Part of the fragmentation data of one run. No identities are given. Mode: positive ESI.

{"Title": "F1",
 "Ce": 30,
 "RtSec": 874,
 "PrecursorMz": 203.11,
 "m_z": [52.38, 53.51, 58.61, 60.54, 74.01, 74.73, 77.19, 77.23, 77.29, 84.52, 103.52, 112.93, 118.01, 138.42, 156.98, 172.99, 179.00],
 "height": [71, 78, 71, 79, 88, 80, 89, 92, 87, 80, 78, 81, 80, 71, 80, 80, 100]}

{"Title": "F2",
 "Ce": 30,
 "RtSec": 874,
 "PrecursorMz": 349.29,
 "m_z": [61.93, 62.82, 62.83, 62.84, 64.89, 65.26, 65.35, 65.35, 65.37, 68.06, 68.09, 70.94, 70.95, 73.95, 76.69, 78.02, 79.60, 101.49, 151.20, 190.51, 191.75, 198.82, 204.25, 226.48, 301.48, 301.50, 325.33],
 "height": [47, 47, 53, 49, 42, 45, 53, 45, 47, 50, 52, 47, 50, 48, 47, 42, 51, 45, 48, 52, 52, 50, 55, 46, 100, 96, 55]}

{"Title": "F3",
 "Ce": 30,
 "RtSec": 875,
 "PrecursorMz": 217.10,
 "m_z": [57.11, 57.84, 63.06, 65.70, 65.73, 66.41, 68.41, 68.45, 69.89, 71.29, 76.61, 93.93, 104.38, 106.28, 191.54],
 "height": [80, 78, 82, 92, 85, 79, 75, 81, 82, 99, 75, 85, 87, 81, 100]}

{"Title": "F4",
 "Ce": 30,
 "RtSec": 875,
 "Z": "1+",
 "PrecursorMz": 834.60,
 "m_z": [59.24, 65.96, 66.04, 71.69, 78.22, 97.83, 104.35, 104.50, 107.42, 111.46, 131.52, 166.50, 169.86, 173.76, 301.48, 301.50, 591.43],
 "height": [36, 45, 39, 48, 40, 41, 37, 36, 38, 36, 44, 50, 38, 37, 100, 57, 47]}

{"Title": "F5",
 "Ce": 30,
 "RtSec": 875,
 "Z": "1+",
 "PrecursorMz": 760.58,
 "m_z": [54.90, 68.28, 71.15, 71.31, 102.10, 133.87, 170.64, 223.84, 223.85, 274.32, 301.69],
 "height": [31, 36, 33, 36, 39, 37, 35, 100, 34, 35, 36]}

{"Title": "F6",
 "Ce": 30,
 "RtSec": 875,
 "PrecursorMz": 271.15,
 "m_z": [58.25, 59.66, 62.97, 63.09, 68.18, 68.23, 71.10, 72.64, 74.10, 77.41, 80.83, 119.65, 135.28, 150.42, 156.45, 157.11, 183.95, 221.92, 224.85],
 "height": [17, 18, 24, 18, 18, 16, 22, 17, 24, 19, 20, 20, 17, 17, 20, 18, 19, 100, 18]}

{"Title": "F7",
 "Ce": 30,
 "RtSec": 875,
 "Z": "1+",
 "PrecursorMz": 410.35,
 "m_z": [52.15, 53.07, 58.28, 62.91, 62.95, 63.11, 66.96, 67.42, 77.36, 78.89, 84.54, 84.58, 86.74, 109.55, 208.10, 221.01, 222.89, 222.90, 234.16, 250.84, 391.18],
 "height": [31, 31, 32, 38, 34, 27, 30, 30, 34, 32, 30, 40, 31, 35, 34, 31, 100, 70, 36, 35, 34]}

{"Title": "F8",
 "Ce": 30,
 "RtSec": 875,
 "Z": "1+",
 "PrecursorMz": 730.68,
 "m_z": [54.44, 61.89, 65.88, 71.69, 77.59, 77.97, 86.46, 121.63, 127.03, 129.95, 134.59, 161.74, 198.40, 250.82, 301.48, 301.50, 343.73, 361.76, 408.97],
 "height": [48, 54, 53, 62, 57, 48, 54, 51, 63, 57, 51, 62, 67, 59, 100, 91, 59, 64, 65]}

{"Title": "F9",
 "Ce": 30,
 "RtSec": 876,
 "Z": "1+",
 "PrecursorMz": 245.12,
 "m_z": [52.89, 57.57, 58.27, 59.99, 62.87, 62.93, 65.38, 68.06, 68.15, 68.17, 68.19, 70.94, 70.94, 74.14, 90.55, 111.25, 116.17, 129.61, 129.82, 136.41, 156.61, 178.12, 196.80],
 "height": [75, 83, 81, 97, 77, 82, 100, 97, 84, 88, 89, 84, 83, 77, 79, 76, 82, 76, 74, 82, 85, 80, 79]}

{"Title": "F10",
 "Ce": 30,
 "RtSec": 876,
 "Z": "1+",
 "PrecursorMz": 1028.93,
 "m_z": [78.89, 82.39, 84.36, 87.88, 117.65, 162.54, 198.43, 237.39, 284.95, 301.48, 465.69, 728.59, 946.42],
 "height": [29, 28, 32, 24, 32, 28, 30, 33, 30, 100, 31, 34, 32]}

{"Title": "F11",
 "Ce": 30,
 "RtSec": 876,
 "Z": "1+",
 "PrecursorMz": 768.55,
 "m_z": [53.51, 54.06, 55.15, 56.30, 62.81, 63.89, 65.26, 98.72, 101.92, 118.80, 126.17, 186.22, 200.12, 223.23, 290.24, 294.82, 331.32, 379.56, 625.74],
 "height": [29, 29, 31, 28, 32, 34, 36, 31, 41, 34, 40, 37, 31, 100, 33, 34, 34, 35, 37]}

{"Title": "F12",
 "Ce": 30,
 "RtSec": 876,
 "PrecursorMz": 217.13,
 "m_z": [51.45, 58.43, 62.30, 65.43, 66.13, 68.13, 68.16, 68.18, 71.05, 73.28, 75.54, 78.40, 80.78, 84.60, 103.27, 114.99, 150.37, 155.20, 204.81],
 "height": [78, 63, 65, 83, 65, 90, 100, 84, 72, 73, 70, 63, 68, 61, 71, 75, 83, 87, 81]}

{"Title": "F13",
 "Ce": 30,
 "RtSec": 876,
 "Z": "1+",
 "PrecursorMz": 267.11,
 "m_z": [51.25, 52.89, 54.75, 57.08, 62.92, 65.42, 68.15, 83.04, 84.39, 88.38, 93.29, 94.73, 130.98, 135.48, 181.55, 224.22, 225.71, 252.36],
 "height": [37, 34, 39, 40, 34, 39, 44, 38, 36, 33, 39, 43, 40, 40, 37, 100, 43, 47]}

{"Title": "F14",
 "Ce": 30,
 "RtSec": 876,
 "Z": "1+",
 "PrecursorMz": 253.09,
 "m_z": [58.17, 58.80, 59.73, 62.82, 62.84, 62.87, 65.29, 65.37, 65.39, 68.06, 68.09, 73.96, 73.98, 83.47, 88.34, 95.08, 177.42, 225.33, 225.34],
 "height": [46, 45, 53, 46, 53, 55, 64, 72, 51, 65, 56, 57, 52, 54, 54, 59, 60, 100, 62]}

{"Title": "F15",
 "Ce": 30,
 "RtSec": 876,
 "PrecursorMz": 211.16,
 "m_z": [53.81, 54.85, 55.76, 56.02, 62.85, 62.89, 65.35, 65.49, 68.08, 68.12, 68.14, 74.00, 77.33, 129.92, 147.30, 150.83],
 "height": [85, 72, 71, 83, 76, 91, 73, 90, 100, 85, 79, 77, 75, 69, 87, 92]}

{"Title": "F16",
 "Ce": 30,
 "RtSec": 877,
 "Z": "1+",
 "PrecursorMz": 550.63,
 "m_z": [50.02, 51.54, 59.19, 60.62, 65.46, 68.20, 68.24, 77.27, 77.28, 92.60, 117.59, 222.39, 295.59, 314.65, 372.11, 416.20],
 "height": [22, 23, 27, 23, 22, 24, 24, 24, 23, 22, 32, 100, 24, 25, 25, 31]}

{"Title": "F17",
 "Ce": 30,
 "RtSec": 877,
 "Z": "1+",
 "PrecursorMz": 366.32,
 "m_z": [50.17, 52.76, 54.15, 54.30, 65.47, 68.17, 71.03, 77.34, 77.34, 77.40, 97.50, 135.63, 159.49, 164.97, 221.34, 221.36, 239.86, 270.82, 301.49],
 "height": [14, 15, 13, 15, 16, 19, 14, 14, 16, 16, 15, 19, 17, 16, 24, 100, 17, 16, 29]}

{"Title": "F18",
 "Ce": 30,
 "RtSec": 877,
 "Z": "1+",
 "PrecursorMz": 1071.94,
 "m_z": [76.16, 80.65, 89.31, 94.24, 108.74, 110.18, 143.56, 154.69, 210.52, 286.66, 301.47, 301.49, 491.99, 795.54, 830.43],
 "height": [22, 19, 20, 21, 22, 19, 21, 21, 23, 22, 28, 100, 24, 26, 26]}

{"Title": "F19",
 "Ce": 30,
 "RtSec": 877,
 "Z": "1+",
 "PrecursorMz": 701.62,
 "m_z": [51.05, 58.48, 62.95, 65.44, 68.11, 68.16, 68.21, 71.15, 74.08, 74.14, 77.43, 84.58, 121.56, 136.65, 136.68, 262.13, 301.49, 329.97, 342.55, 394.67, 459.83, 502.87, 547.81, 571.08, 593.08],
 "height": [24, 26, 25, 29, 24, 30, 23, 25, 32, 25, 27, 28, 26, 26, 26, 32, 100, 27, 27, 26, 29, 29, 26, 29, 32]}

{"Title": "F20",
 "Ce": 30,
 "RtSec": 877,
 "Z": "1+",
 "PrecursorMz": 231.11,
 "m_z": [52.70, 54.16, 54.97, 62.89, 63.25, 77.66, 78.77, 82.16, 85.51, 88.62, 94.85, 100.25, 105.66, 115.26, 127.19, 171.41, 224.04, 225.66],
 "height": [48, 51, 48, 49, 56, 53, 65, 60, 52, 56, 54, 56, 54, 62, 57, 53, 58, 100]}

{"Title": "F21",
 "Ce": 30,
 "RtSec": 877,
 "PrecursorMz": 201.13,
 "m_z": [52.66, 57.44, 59.59, 60.05, 63.38, 68.67, 85.92, 88.37, 120.68, 159.96, 187.43, 193.73],
 "height": [78, 76, 86, 75, 94, 78, 76, 91, 100, 91, 75, 96]}

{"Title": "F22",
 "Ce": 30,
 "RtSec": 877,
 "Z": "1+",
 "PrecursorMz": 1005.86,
 "m_z": [74.06, 80.83, 92.08, 95.09, 103.94, 110.82, 175.61, 177.80, 189.78, 199.56, 210.04, 224.92, 228.24, 463.42, 634.15, 881.21],
 "height": [57, 51, 45, 48, 54, 51, 49, 49, 48, 51, 49, 100, 51, 52, 59, 62]}

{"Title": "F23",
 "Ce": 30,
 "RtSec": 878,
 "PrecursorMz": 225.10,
 "m_z": [52.79, 53.47, 54.43, 54.54, 55.80, 65.49, 66.91, 71.04, 74.06, 77.42, 91.34, 92.72, 96.39, 107.70, 158.63, 175.36, 207.61, 222.67, 222.68],
 "height": [36, 41, 40, 46, 40, 39, 40, 48, 44, 42, 38, 44, 48, 40, 53, 44, 43, 100, 80]}

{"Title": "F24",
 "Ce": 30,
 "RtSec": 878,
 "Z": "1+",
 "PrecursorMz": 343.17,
 "m_z": [50.91, 53.01, 55.59, 58.19, 63.43, 65.40, 66.73, 77.27, 79.47, 80.79, 106.41, 107.96, 124.42, 301.50, 303.87],
 "height": [60, 51, 61, 63, 61, 62, 55, 57, 56, 63, 61, 58, 57, 100, 63]}

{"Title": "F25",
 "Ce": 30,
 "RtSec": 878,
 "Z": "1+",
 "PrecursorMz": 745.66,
 "m_z": [53.78, 62.88, 65.31, 70.96, 70.96, 73.97, 77.11, 91.78, 96.97, 100.18, 110.38, 124.60, 150.53, 164.73, 195.13, 280.33, 290.70, 301.48, 316.62, 327.17, 385.23, 518.17, 691.30],
 "height": [37, 36, 37, 48, 37, 43, 36, 44, 36, 37, 34, 44, 36, 38, 40, 40, 43, 100, 40, 41, 38, 37, 42]}

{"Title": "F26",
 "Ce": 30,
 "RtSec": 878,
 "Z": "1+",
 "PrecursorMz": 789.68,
 "m_z": [58.71, 61.11, 61.38, 63.34, 65.89, 68.68, 71.60, 73.76, 77.91, 81.44, 84.86, 87.38, 92.13, 98.48, 102.09, 107.60, 142.60, 165.37, 301.48, 301.50, 480.91, 501.26, 695.15, 722.82, 730.13],
 "height": [51, 53, 58, 56, 58, 49, 57, 60, 51, 59, 60, 51, 52, 57, 62, 49, 50, 54, 99, 100, 60, 53, 57, 59, 70]}

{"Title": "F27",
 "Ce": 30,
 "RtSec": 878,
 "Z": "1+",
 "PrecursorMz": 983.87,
 "m_z": [107.74, 108.93, 130.19, 141.90, 143.07, 175.59, 177.87, 184.14, 281.87, 294.63, 301.48, 301.50, 304.46, 304.58, 488.09, 603.02, 623.18, 648.08, 649.20, 815.90],
 "height": [31, 31, 41, 30, 32, 28, 35, 30, 31, 31, 100, 66, 34, 29, 36, 37, 33, 37, 38, 33]}

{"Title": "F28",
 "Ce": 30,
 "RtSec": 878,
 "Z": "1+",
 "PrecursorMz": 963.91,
 "m_z": [70.16, 76.56, 102.54, 183.28, 222.58, 222.59, 301.49, 424.56, 445.10, 683.95, 790.93],
 "height": [31, 28, 29, 33, 51, 100, 36, 39, 34, 34, 37]}

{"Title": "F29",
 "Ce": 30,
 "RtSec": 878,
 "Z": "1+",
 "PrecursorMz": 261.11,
 "m_z": [53.59, 53.91, 62.84, 62.84, 62.87, 65.34, 65.43, 70.94, 73.97, 74.05, 74.05, 77.24, 80.82, 83.80, 84.40, 84.43, 88.37, 92.59, 104.14, 113.03, 134.49, 181.53, 198.53, 228.19, 255.24],
 "height": [72, 88, 83, 89, 86, 73, 86, 86, 100, 91, 84, 79, 84, 73, 80, 86, 87, 82, 83, 89, 91, 85, 96, 95, 92]}

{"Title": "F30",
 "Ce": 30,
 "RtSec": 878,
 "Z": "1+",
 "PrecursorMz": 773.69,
 "m_z": [58.67, 59.99, 63.42, 71.59, 82.14, 89.28, 119.70, 165.06, 173.59, 209.83, 257.24, 301.48, 308.75, 402.66, 572.90, 694.31, 729.65],
 "height": [41, 45, 53, 50, 43, 46, 41, 50, 49, 57, 51, 100, 50, 50, 48, 49, 67]}

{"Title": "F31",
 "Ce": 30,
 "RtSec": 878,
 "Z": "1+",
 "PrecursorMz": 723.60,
 "m_z": [54.28, 58.17, 58.70, 63.16, 65.61, 65.65, 65.65, 68.28, 68.31, 73.77, 74.78, 77.43, 77.62, 79.24, 84.03, 152.12, 221.08, 221.10, 301.48, 304.04, 434.92, 446.67, 579.52],
 "height": [18, 18, 17, 16, 17, 24, 18, 20, 20, 17, 17, 18, 17, 19, 16, 22, 38, 100, 26, 18, 21, 19, 24]}

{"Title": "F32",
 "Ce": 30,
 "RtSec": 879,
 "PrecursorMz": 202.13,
 "m_z": [53.51, 62.82, 62.86, 65.36, 65.46, 66.90, 68.07, 68.20, 79.32, 94.39, 102.09, 102.28, 108.11, 110.34, 115.57, 142.23, 180.42],
 "height": [84, 77, 92, 70, 88, 96, 93, 100, 78, 77, 70, 75, 70, 82, 85, 73, 81]}

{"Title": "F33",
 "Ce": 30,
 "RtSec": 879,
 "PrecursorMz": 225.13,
 "m_z": [51.22, 61.74, 62.82, 62.86, 62.88, 62.89, 62.92, 62.93, 65.39, 65.39, 65.40, 74.02, 77.30, 112.97, 113.03, 125.15, 128.14, 149.85, 219.87, 223.60],
 "height": [31, 25, 28, 26, 30, 32, 34, 24, 31, 33, 31, 32, 28, 28, 30, 29, 28, 32, 30, 100]}

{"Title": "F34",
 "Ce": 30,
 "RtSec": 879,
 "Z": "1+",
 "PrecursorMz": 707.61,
 "m_z": [50.29, 52.93, 62.92, 62.99, 63.04, 68.16, 68.20, 68.20, 71.07, 77.40, 84.60, 84.81, 88.58, 200.31, 202.11, 222.97, 226.89, 236.36, 301.49, 319.80, 504.37],
 "height": [23, 26, 23, 28, 23, 24, 29, 34, 29, 26, 30, 25, 29, 24, 24, 100, 27, 26, 38, 27, 27]}

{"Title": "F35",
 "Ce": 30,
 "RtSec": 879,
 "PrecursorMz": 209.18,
 "m_z": [51.63, 52.75, 62.84, 62.85, 65.36, 65.37, 66.12, 67.97, 73.94, 77.21, 77.22, 77.26, 77.33, 94.65, 102.11, 194.58],
 "height": [88, 88, 69, 92, 68, 88, 78, 80, 100, 85, 88, 93, 84, 94, 86, 84]}

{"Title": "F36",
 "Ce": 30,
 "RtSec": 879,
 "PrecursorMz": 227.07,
 "m_z": [60.35, 62.85, 65.29, 67.95, 68.03, 70.87, 77.17, 77.21, 115.26, 126.10, 137.26, 177.91, 212.78, 215.19, 222.25, 224.27],
 "height": [32, 37, 27, 37, 37, 34, 32, 30, 40, 30, 32, 36, 32, 37, 30, 100]}

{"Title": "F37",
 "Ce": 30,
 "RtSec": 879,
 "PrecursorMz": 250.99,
 "m_z": [58.33, 66.03, 69.67, 74.59, 75.15, 75.42, 77.54, 78.22, 96.76, 109.92, 111.92, 182.21, 215.12, 224.27, 234.37, 239.70],
 "height": [53, 49, 56, 48, 43, 57, 45, 59, 48, 51, 45, 45, 52, 100, 50, 53]}

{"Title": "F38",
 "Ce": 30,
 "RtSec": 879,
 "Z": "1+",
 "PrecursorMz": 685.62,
 "m_z": [62.90, 65.48, 69.57, 70.95, 71.11, 71.13, 77.42, 77.51, 84.68, 88.79, 91.45, 95.91, 127.01, 129.30, 157.68, 216.31, 224.83, 224.84, 322.76, 439.43, 457.77, 527.15, 538.80],
 "height": [42, 40, 43, 50, 51, 48, 42, 41, 47, 40, 45, 47, 42, 40, 41, 45, 43, 100, 45, 50, 45, 53, 47]}

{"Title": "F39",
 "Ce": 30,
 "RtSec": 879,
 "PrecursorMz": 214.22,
 "m_z": [62.97, 65.08, 65.32, 68.10, 68.15, 87.82, 91.02, 100.07, 149.27, 196.71, 203.65],
 "height": [73, 65, 68, 99, 85, 84, 74, 84, 82, 100, 78]}

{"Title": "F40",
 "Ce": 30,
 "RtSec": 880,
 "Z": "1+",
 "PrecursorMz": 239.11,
 "m_z": [52.35, 61.16, 62.90, 64.35, 65.39, 65.51, 65.52, 68.14, 71.01, 77.17, 84.07, 105.82, 107.26, 108.05, 127.27, 132.78, 133.52, 143.27, 177.85, 223.31, 225.60],
 "height": [44, 46, 44, 40, 41, 45, 46, 53, 55, 42, 41, 43, 48, 40, 42, 46, 41, 47, 47, 44, 100]}

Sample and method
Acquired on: Thermo Q Exactive HF-X Orbitrap
Run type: pooled QC
Method: reversed phase C30, polarity switching
Sample: sample source: Plasma VLDL Fraction; chromatography: Reversed phase; Thermo Accucore C30 (150 x 2.1 mm, 2.6 µm); sec fraction: QC Pool
Dataset: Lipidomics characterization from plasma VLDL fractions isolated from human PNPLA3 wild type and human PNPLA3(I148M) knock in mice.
